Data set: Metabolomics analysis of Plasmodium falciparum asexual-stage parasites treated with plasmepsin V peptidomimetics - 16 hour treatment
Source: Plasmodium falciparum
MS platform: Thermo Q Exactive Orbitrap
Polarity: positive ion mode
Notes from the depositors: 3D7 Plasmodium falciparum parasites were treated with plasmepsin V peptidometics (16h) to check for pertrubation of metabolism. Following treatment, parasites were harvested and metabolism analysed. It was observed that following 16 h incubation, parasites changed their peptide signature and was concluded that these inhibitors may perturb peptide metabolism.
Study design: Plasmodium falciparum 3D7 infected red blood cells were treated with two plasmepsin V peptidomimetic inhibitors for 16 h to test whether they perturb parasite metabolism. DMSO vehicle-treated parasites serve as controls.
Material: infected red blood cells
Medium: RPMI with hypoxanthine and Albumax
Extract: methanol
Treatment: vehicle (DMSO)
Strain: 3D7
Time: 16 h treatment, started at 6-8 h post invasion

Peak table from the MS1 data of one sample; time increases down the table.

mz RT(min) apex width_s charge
340.314 27.75 2.0e5 11 -
129.127 27.75 1.9e5 24 -
473.378 27.75 1.9e5 13 -
447.915 27.75 1.6e5 22 -
453.087 27.75 1.4e5 12 -
312.252 27.75 9.3e4 6 -
328.012 27.75 8.6e4 6 -
344.310 27.75 6.9e4 10 -
159.157 27.75 6.2e4 10 -
173.081 27.76 2.8e5 14 -
142.122 27.76 2.7e5 10 -
277.199 27.76 2.4e5 6 -
244.227 27.76 1.9e5 10 -
227.156 27.76 1.8e5 6 -
226.180 27.78 2.3e5 15 -
449.911 27.78 2.1e5 6 -
287.221 27.78 1.9e5 7 -
410.335 27.78 8.1e4 6 -
498.341 27.79 2.2e5 11 -
340.425 27.79 2.0e5 15 -
340.087 27.79 9.0e4 8 -
310.242 27.81 3.1e5 16 -
453.594 27.81 2.6e5 14 -
239.161 27.81 2.5e5 22 -
340.422 27.81 2.5e5 11 -
313.143 27.81 2.2e5 19 -
163.075 27.81 1.3e5 24 -
208.169 27.81 1.2e5 15 -
211.169 27.81 8.6e4 13 -
619.478 27.82 3.0e5 13 -
111.044 27.82 1.9e5 12 -
296.917 27.84 3.1e5 12 -
129.102 27.84 1.5e5 10 -
704.500 27.84 1.5e5 6 -
113.585 27.84 8.0e4 11 -
526.883 27.85 2.3e5 14 -
262.164 27.87 2.7e5 6 -
360.181 27.87 2.2e5 6 -
548.865 27.87 1.5e5 6 -
301.140 27.87 1.4e5 18 -
200.074 27.87 1.3e5 19 -
183.078 27.87 1.0e5 11 -
163.132 27.88 2.9e5 13 -
227.145 27.88 1.7e5 10 -
138.091 27.88 1.4e5 19 -
143.117 27.88 1.1e5 17 -
227.129 27.90 3.3e5 14 -
340.830 27.90 3.2e5 9 -
227.212 27.90 3.1e5 10 -
171.149 27.90 2.8e5 7 -
266.232 27.93 3.3e5 8 -
121.072 27.93 1.3e5 6 -
195.101 27.95 3.6e5 4 -
340.096 27.95 2.9e5 13 -
227.137 27.98 3.7e5 7 -
475.288 27.99 1.6e5 19 -
680.450 28.01 2.1e5 20 -
453.601 28.01 1.7e5 13 -
217.180 28.01 1.6e5 6 -
435.332 28.02 3.7e5 8 -
679.388 28.04 3.4e5 10 -
473.378 28.04 1.9e5 18 -
465.336 28.04 1.8e5 13 -
461.855 28.08 3.9e5 13 -
340.416 28.08 3.5e5 13 -
169.876 28.10 1.5e5 20 -
340.690 28.11 3.4e5 16 -
262.164 28.11 1.5e5 6 -
97.684 28.11 1.3e5 35 -
266.232 28.13 1.9e5 6 -
85.189 28.13 1.3e5 38 -
454.848 28.16 3.4e5 13 -
250.161 28.16 1.5e5 16 -
226.179 28.16 1.4e5 16 -
191.164 28.19 1.3e5 6 -
475.827 28.20 3.5e5 16 -
679.388 28.22 3.2e5 11 -
373.232 28.22 2.8e5 7 -
193.142 28.22 1.3e5 11 -
173.081 28.23 9.6e4 13 -
340.716 28.25 3.9e5 9 -
163.133 28.25 1.2e5 9 -
194.117 28.28 3.6e5 6 -
452.358 28.28 2.8e5 41 -
340.101 28.28 2.6e5 16 -
340.426 28.30 2.3e5 7 -
380.898 28.30 1.3e5 8 -
210.148 28.31 8.1e4 8 -
415.221 28.33 2.2e5 13 -
327.008 28.33 2.2e5 14 -
454.848 28.33 2.0e5 8 -
130.966 28.36 1.2e5 14 -
143.117 28.37 1.7e5 30 -
182.154 28.37 4.9e4 9 -
121.072 28.39 2.3e5 48 -
340.726 28.39 1.4e5 8 -
349.264 28.39 1.1e5 5 -
150.091 28.39 9.6e4 11 -
227.089 28.39 4.4e4 8 -
218.154 28.40 1.3e5 11 -
163.123 28.40 9.4e4 10 -
222.112 28.40 8.4e4 23 -
199.169 28.42 1.2e5 20 -
497.337 28.42 8.7e4 69 -
152.070 28.42 8.0e4 10 -
468.205 28.42 7.8e4 5 -
178.122 28.42 7.5e4 5 -
195.122 28.44 8.3e4 60 -
123.055 28.44 5.4e4 4 -
165.066 28.45 1.3e5 26 -
435.332 28.45 4.0e4 4 -
158.096 28.47 7.9e4 19 -
258.134 28.47 6.1e4 19 -
294.206 28.47 4.2e4 5 -
185.042 28.47 4.1e4 14 -
927.282 28.47 3.7e4 8 -
227.205 28.48 5.6e4 8 -
245.201 28.48 4.7e4 8 -
168.123 28.48 4.3e4 6 -
120.055 28.50 1.3e5 12 -
179.064 28.50 5.6e4 10 -
317.172 28.50 3.4e4 16 -
235.118 28.52 1.7e5 21 -
122.060 28.53 3.9e5 19 1
280.162 28.53 5.4e4 16 -
239.127 28.53 4.6e4 4 -
129.102 28.53 4.0e4 32 -
413.288 28.55 4.6e4 30 2
174.128 28.56 5.6e4 8 -
340.293 28.56 4.8e4 23 -
453.257 28.56 3.5e4 8 -
1074.729 28.58 4.0e4 6 -
136.061 28.60 4.3e4 21 -
759.318 28.61 3.5e4 10 -
581.836 28.63 5.1e4 10 -
132.102 28.63 3.9e4 22 -
205.086 28.64 3.6e4 30 -
138.066 28.64 3.5e4 18 -
227.138 28.68 5.6e4 16 -
135.101 28.69 4.2e4 9 -
195.065 28.69 3.9e4 27 -
664.346 28.73 4.1e4 8 -
118.086 28.74 5.8e4 57 -
219.008 28.74 3.8e4 12 -
813.680 28.74 3.7e4 5 -
148.039 28.76 4.3e4 18 -
156.081 28.76 3.6e4 13 -
227.156 28.78 3.5e4 10 -
517.865 28.79 3.9e4 12 -
163.075 28.81 3.7e4 15 -
235.912 28.84 5.0e4 6 -
227.212 28.86 5.9e4 17 -
340.328 28.86 5.8e4 10 2
227.130 28.86 5.0e4 10 -
453.448 28.86 3.8e4 10 -
233.914 28.87 4.6e4 20 -
791.791 28.87 3.7e4 7 -
224.128 28.87 3.7e4 43 -
1116.731 28.87 3.4e4 9 -
612.834 28.92 4.8e4 11 -
132.964 28.95 5.1e4 7 -
475.873 28.95 4.3e4 19 -
433.883 28.95 3.4e4 7 -
633.346 28.95 3.4e4 28 -
466.840 29.00 4.3e4 8 -
698.792 29.00 4.2e4 6 -
760.790 29.07 3.7e4 16 -
927.283 29.08 3.8e4 9 -
340.191 29.13 4.7e4 10 -
227.138 29.13 4.3e4 9 -
938.273 29.13 3.5e4 7 -
717.329 29.17 4.7e4 9 -
1189.720 29.17 3.9e4 43 -
1262.709 29.18 4.0e4 13 -
173.081 29.25 3.7e4 59 -
453.409 29.26 4.8e4 21 -
230.139 29.30 3.5e4 13 -
815.696 29.31 6.6e4 136 1
706.337 29.31 4.4e4 15 2
269.194 29.31 3.4e4 8 -
340.293 29.33 3.7e4 10 -
1083.756 29.38 4.8e4 9 -
1116.732 29.38 3.6e4 15 -
717.329 29.41 4.7e4 8 -
340.190 29.46 5.2e4 18 2
1053.759 29.46 4.4e4 9 -
340.339 29.46 4.3e4 9 -
227.137 29.46 4.2e4 15 -
1032.748 29.46 3.9e4 13 -
453.236 29.46 3.7e4 14 -
227.219 29.46 3.6e4 7 -
453.892 29.48 3.4e4 17 -
340.315 29.49 3.6e4 19 -
453.429 29.49 3.4e4 13 -
801.812 29.51 3.8e4 17 -
1242.697 29.51 3.4e4 12 -
422.890 29.54 4.4e4 6 -
622.356 29.57 3.8e4 38 -
928.756 29.57 3.4e4 18 -
495.882 29.61 4.9e4 11 -
